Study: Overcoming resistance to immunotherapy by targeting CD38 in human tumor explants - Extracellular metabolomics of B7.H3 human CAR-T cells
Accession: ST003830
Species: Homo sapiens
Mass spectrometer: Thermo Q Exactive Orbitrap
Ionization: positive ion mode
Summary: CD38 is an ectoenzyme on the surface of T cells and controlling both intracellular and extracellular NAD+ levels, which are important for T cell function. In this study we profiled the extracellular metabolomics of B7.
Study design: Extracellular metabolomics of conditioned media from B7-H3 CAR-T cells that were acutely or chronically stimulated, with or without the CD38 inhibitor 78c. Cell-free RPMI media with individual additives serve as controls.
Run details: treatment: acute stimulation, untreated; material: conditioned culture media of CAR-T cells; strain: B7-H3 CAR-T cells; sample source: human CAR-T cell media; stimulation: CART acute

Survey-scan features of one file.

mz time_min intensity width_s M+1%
118.065 9.17 4.5e5 8 -
220.108 9.17 3.8e5 15 -
194.085 9.17 3.4e5 10 -
90.091 9.17 3.2e5 13 -
144.982 9.17 2.8e5 6 -
595.126 9.18 3.5e5 7 -
657.128 9.18 3.3e5 9 -
302.135 9.20 1.9e6 15 -
515.190 9.20 1.8e6 7 -
286.151 9.20 9.0e5 10 -
147.088 9.20 7.5e5 5 -
189.124 9.20 6.9e5 14 -
357.108 9.22 3.1e6 9 -
130.037 9.22 7.7e5 19 -
191.041 9.24 2.5e6 15 -
249.108 9.24 1.6e6 24 -
130.066 9.24 1.1e6 17 -
356.111 9.24 8.8e5 9 -
110.027 9.24 2.8e5 6 -
130.043 9.26 2.8e6 10 -
170.062 9.26 2.3e6 15 -
130.042 9.26 1.5e6 10 -
315.128 9.26 9.2e5 14 -
359.092 9.26 5.8e5 8 -
337.109 9.26 5.5e5 9 -
297.131 9.26 5.3e5 9 -
293.145 9.28 1.2e6 15 -
112.039 9.28 1.1e6 15 -
331.111 9.28 7.5e5 8 -
315.115 9.30 1.6e6 9 -
170.081 9.30 7.4e5 28 -
80.049 9.30 6.7e5 11 -
82.065 9.30 6.5e5 15 -
187.225 9.30 4.5e5 71 -
230.115 9.30 3.9e5 17 -
107.060 9.30 3.4e5 6 -
461.184 9.32 6.7e5 8 -
85.052 9.32 6.7e5 13 -
140.071 9.34 1.7e6 20 -
112.076 9.34 6.0e5 25 -
127.087 9.34 5.6e5 15 -
103.087 9.34 5.3e5 9 -
130.089 9.36 3.0e6 13 -
130.059 9.36 1.2e6 19 -
186.076 9.36 7.4e5 9 -
269.062 9.36 7.0e5 15 -
193.097 9.36 6.8e5 8 -
147.086 9.38 2.3e6 15 -
147.065 9.38 1.6e6 11 -
130.040 9.38 1.4e6 13 -
157.097 9.38 9.9e5 21 -
259.093 9.38 9.0e5 14 -
130.062 9.38 8.4e5 13 -
211.108 9.38 5.7e5 23 -
80.050 9.38 5.5e5 6 -
139.098 9.38 4.8e5 13 -
110.060 9.39 1.3e6 51 -
317.095 9.39 1.3e6 13 -
358.164 9.39 1.1e6 13 -
173.092 9.39 1.1e6 16 -
130.035 9.39 9.6e5 16 -
277.103 9.39 7.5e5 16 -
225.054 9.39 6.0e5 14 -
295.114 9.41 2.4e6 15 -
153.066 9.41 6.1e5 26 -
152.071 9.41 4.8e5 10 -
128.018 9.41 4.5e5 8 -
98.060 9.41 3.4e5 17 -
111.092 9.41 3.1e5 6 -
290.085 9.43 1.3e6 11 -
261.145 9.43 8.0e5 10 -
301.099 9.43 6.4e5 7 -
232.082 9.43 5.6e5 13 -
194.129 9.43 4.0e5 7 -
291.640 9.43 3.8e5 75 -
238.119 9.43 3.3e5 45 -
74.024 9.45 1.5e6 9 -
70.029 9.45 2.8e5 10 -
129.074 9.47 4.1e5 45 -
454.110 9.49 3.3e6 14 21
134.058 9.49 1.1e6 13 -
157.061 9.49 1.0e6 11 -
176.103 9.49 7.9e5 8 -
196.057 9.49 3.4e5 14 -
445.093 9.51 9.5e5 12 -
476.092 9.51 4.3e5 12 -
167.082 9.51 3.9e5 51 -
879.357 9.51 3.8e5 9 -
219.134 9.51 3.7e5 10 -
298.040 9.51 3.4e5 7 -
192.999 9.51 2.6e5 12 -
177.025 9.53 1.9e6 14 -
171.017 9.53 7.0e5 8 -
134.118 9.53 5.2e5 16 -
185.092 9.53 5.0e5 37 -
219.996 9.53 4.2e5 9 -
233.124 9.53 3.3e5 12 -
156.066 9.53 2.9e5 25 -
231.098 9.53 2.6e5 10 -
295.096 9.53 2.6e5 8 -
